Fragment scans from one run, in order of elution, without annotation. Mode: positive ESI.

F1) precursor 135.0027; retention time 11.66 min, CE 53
[
57.034 [100]
67.919 [99]
54.851 [88]
]

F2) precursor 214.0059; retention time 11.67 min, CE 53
[
173.030 [100]
214.007 [39]
62.982 [4]
104.993 [3]
]

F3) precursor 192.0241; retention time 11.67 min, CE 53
[
192.025 [100]
174.015 [39]
62.982 [34]
151.049 [27]
91.949 [24]
78.970 [20]
61.912 [16]
]

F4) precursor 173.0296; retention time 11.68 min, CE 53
[
1847.119 [100]
1285.000 [97]
1617.320 [91]
526.362 [85]
1030.553 [84]
618.171 [80]
567.786 [68]
459.856 [67]
368.819 [65]
]

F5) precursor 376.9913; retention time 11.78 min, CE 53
[
173.031 [100]
90.977 [64]
240.968 [41]
104.993 [36]
309.004 [27]
91.952 [23]
226.952 [15]
147.859 [12]
222.777 [11]
60.964 [9]
]

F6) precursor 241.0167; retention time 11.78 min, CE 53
[
90.977 [100]
104.993 [53]
128.016 [30]
127.012 [27]
173.030 [22]
172.980 [20]
158.965 [9]
89.038 [5]
60.074 [5]
185.795 [5]
]

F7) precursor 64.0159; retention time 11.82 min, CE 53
[
63.653 [100]
]

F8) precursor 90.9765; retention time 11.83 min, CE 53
[
62.982 [100]
73.290 [45]
67.844 [38]
68.675 [34]
]

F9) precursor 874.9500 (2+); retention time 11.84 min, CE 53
[
874.955 [100]
272.085 [12]
305.158 [11]
497.247 [10]
1449.710 [9]
594.304 [8]
541.282 [8]
599.010 [8]
549.932 [7]
136.461 [4]
]

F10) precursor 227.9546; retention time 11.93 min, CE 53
[
90.977 [100]
91.980 [40]
179.913 [21]
57.110 [20]
106.822 [20]
136.589 [19]
51.599 [18]
70.602 [17]
]

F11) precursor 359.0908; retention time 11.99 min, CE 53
[
191.041 [100]
359.092 [47]
173.030 [13]
62.982 [6]
]

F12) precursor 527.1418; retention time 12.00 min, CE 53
[
191.041 [100]
527.145 [54]
173.030 [9]
62.982 [5]
359.092 [4]
]

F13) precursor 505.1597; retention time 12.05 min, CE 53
[
99.517 [100]
106.333 [97]
259.772 [96]
150.756 [95]
65.976 [92]
208.471 [91]
168.767 [91]
124.581 [90]
78.646 [87]
119.439 [85]
]

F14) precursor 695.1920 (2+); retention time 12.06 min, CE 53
[
191.041 [100]
695.196 [45]
527.145 [10]
173.031 [5]
863.245 [3]
795.318 [2]
231.033 [2]
341.407 [2]
1100.696 [2]
357.333 [2]
]

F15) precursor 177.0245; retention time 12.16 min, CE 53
[
177.026 [100]
159.999 [55]
159.015 [27]
62.982 [22]
]

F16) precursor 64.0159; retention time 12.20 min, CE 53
[
64.019 [100]
56.936 [75]
54.085 [65]
]

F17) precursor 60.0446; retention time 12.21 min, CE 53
[
60.045 [100]
60.056 [59]
60.081 [8]
]

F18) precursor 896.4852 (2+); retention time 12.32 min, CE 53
[
896.492 [100]
130.065 [42]
159.092 [27]
287.150 [26]
132.081 [23]
181.097 [23]
171.113 [12]
609.417 [11]
487.268 [11]
142.066 [11]
]

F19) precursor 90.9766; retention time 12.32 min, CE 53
[
74.276 [100]
50.562 [98]
74.280 [95]
71.436 [92]
56.512 [91]
70.605 [91]
68.248 [88]
50.565 [81]
]

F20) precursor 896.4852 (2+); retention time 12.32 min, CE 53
[
896.489 [100]
130.066 [16]
181.097 [13]
159.092 [9]
132.081 [8]
287.151 [7]
199.109 [5]
1430.902 [5]
171.113 [4]
725.155 [4]
]

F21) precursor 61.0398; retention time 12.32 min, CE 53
[
61.040 [100]
61.085 [4]
60.024 [2]
]

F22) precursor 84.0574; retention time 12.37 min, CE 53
[
56.050 [100]
65.710 [15]
75.626 [14]
55.774 [14]
55.406 [14]
]

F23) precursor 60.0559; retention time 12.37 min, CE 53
[
60.056 [100]
60.081 [14]
]

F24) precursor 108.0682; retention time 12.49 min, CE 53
[
101.013 [100]
74.616 [81]
68.623 [79]
102.790 [76]
57.641 [71]
91.231 [71]
58.020 [66]
]

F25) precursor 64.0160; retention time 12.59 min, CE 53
[
64.019 [100]
53.815 [47]
]

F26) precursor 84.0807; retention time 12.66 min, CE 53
[
56.050 [100]
84.081 [94]
]

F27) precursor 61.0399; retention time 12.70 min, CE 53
[
61.040 [100]
61.085 [5]
]

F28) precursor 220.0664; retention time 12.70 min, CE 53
[
220.068 [100]
177.062 [76]
125.015 [41]
55.935 [37]
87.977 [37]
]

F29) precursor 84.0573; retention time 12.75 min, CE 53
[
56.050 [100]
51.006 [20]
66.902 [18]
]

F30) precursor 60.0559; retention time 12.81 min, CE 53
[
60.056 [100]
60.081 [14]
]

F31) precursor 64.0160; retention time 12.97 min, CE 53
[
53.323 [100]
]

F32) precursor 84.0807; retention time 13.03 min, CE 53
[
84.081 [100]
56.050 [88]
]

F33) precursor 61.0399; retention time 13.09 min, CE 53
[
61.040 [100]
50.920 [2]
]

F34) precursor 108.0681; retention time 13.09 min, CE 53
[
102.214 [100]
87.358 [97]
76.355 [86]
50.121 [84]
70.477 [81]
]

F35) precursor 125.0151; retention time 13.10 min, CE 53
[
125.016 [100]
65.894 [39]
]

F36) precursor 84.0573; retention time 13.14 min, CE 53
[
56.050 [100]
60.969 [26]
]

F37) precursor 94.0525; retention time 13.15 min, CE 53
[
54.034 [100]
79.912 [95]
83.998 [91]
62.952 [83]
]

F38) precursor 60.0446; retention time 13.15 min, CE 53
[
60.056 [100]
60.081 [12]
]

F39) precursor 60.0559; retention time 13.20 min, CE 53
[
60.056 [100]
60.081 [12]
]

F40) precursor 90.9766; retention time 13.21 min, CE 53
[
73.084 [100]
77.291 [42]
80.790 [41]
62.783 [41]
82.435 [38]
77.256 [34]
52.261 [32]
]

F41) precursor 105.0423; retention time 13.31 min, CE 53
[
64.016 [100]
61.085 [78]
91.948 [69]
59.069 [69]
]

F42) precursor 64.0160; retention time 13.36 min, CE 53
[
64.018 [100]
59.947 [60]
57.542 [49]
]

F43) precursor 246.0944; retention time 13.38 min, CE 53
[
246.093 [100]
64.778 [87]
99.106 [81]
58.432 [74]
]

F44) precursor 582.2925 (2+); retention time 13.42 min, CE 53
[
84.081 [100]
86.097 [42]
582.298 [29]
129.103 [15]
88.040 [14]
84.045 [8]
129.066 [6]
235.703 [5]
578.100 [5]
436.328 [5]
]

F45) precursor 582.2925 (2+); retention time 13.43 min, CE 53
[
84.081 [100]
86.097 [53]
129.103 [21]
582.293 [18]
171.077 [12]
88.040 [10]
1042.680 [8]
84.045 [8]
662.974 [7]
572.237 [7]
]

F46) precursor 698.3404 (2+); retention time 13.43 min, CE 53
[
698.346 [100]
120.081 [66]
103.054 [27]
729.871 [20]
130.087 [18]
190.296 [18]
161.454 [17]
112.076 [17]
219.154 [16]
393.968 [16]
]

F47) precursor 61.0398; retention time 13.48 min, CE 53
[
61.040 [100]
50.886 [2]
]

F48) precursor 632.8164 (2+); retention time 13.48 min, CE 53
[
632.818 [100]
129.103 [46]
130.087 [42]
112.076 [41]
1062.469 [21]
351.180 [18]
532.833 [17]
137.168 [17]
755.038 [17]
112.040 [16]
]

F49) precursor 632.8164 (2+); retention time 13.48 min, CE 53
[
632.820 [100]
129.102 [87]
130.087 [56]
112.076 [35]
91.949 [34]
1214.491 [31]
599.429 [27]
1218.205 [26]
1124.956 [25]
106.376 [24]
]

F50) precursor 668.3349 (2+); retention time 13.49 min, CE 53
[
668.336 [100]
431.617 [59]
361.296 [58]
969.625 [57]
640.688 [56]
94.000 [50]
444.445 [50]
179.849 [50]
158.816 [47]
]

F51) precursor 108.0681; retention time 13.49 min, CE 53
[
104.895 [100]
86.154 [96]
105.507 [96]
91.950 [95]
89.430 [94]
78.480 [93]
70.094 [89]
64.376 [84]
57.324 [84]
56.166 [80]
]

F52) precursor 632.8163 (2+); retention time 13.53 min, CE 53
[
130.087 [100]
129.103 [92]
112.076 [67]
88.040 [53]
634.323 [45]
98.060 [26]
1063.517 [25]
226.118 [25]
588.797 [24]
580.290 [24]
]

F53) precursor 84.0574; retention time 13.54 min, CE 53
[
56.050 [100]
]

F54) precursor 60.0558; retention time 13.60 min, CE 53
[
60.056 [100]
60.081 [17]
]

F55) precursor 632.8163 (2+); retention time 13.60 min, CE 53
[
634.321 [100]
91.953 [96]
130.087 [72]
146.800 [42]
460.981 [33]
296.375 [32]
135.554 [31]
92.892 [30]
98.160 [29]
89.621 [27]
]

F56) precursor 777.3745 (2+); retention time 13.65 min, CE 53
[
777.378 [100]
120.081 [37]
372.457 [8]
175.119 [8]
458.664 [7]
498.383 [7]
159.077 [7]
443.594 [7]
511.801 [7]
131.082 [7]
]

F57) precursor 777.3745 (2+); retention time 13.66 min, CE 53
[
777.379 [100]
120.081 [43]
1529.886 [16]
159.077 [15]
390.354 [14]
880.909 [14]
175.119 [12]
447.408 [12]
364.002 [12]
373.799 [11]
]

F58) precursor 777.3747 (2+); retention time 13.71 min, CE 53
[
120.081 [100]
778.886 [98]
1357.304 [45]
544.111 [42]
396.219 [39]
330.493 [31]
144.469 [26]
143.816 [24]
151.626 [23]
]

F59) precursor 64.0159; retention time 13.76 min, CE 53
[
56.614 [100]
57.517 [89]
60.009 [87]
56.005 [82]
52.235 [79]
56.254 [77]
]

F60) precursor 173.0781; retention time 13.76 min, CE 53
[
86.097 [100]
173.079 [25]
111.333 [18]
100.415 [17]
56.690 [15]
82.315 [14]
72.480 [13]
65.379 [13]
54.731 [12]
63.928 [12]
]

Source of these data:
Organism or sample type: Rattus norvegicus
Acquired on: Thermo Q Exactive Orbitrap
Dose: 15 mg/kg/day
Health: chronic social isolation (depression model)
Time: 3 weeks treatment
Material: serum
Treatment: fluoxetine
Run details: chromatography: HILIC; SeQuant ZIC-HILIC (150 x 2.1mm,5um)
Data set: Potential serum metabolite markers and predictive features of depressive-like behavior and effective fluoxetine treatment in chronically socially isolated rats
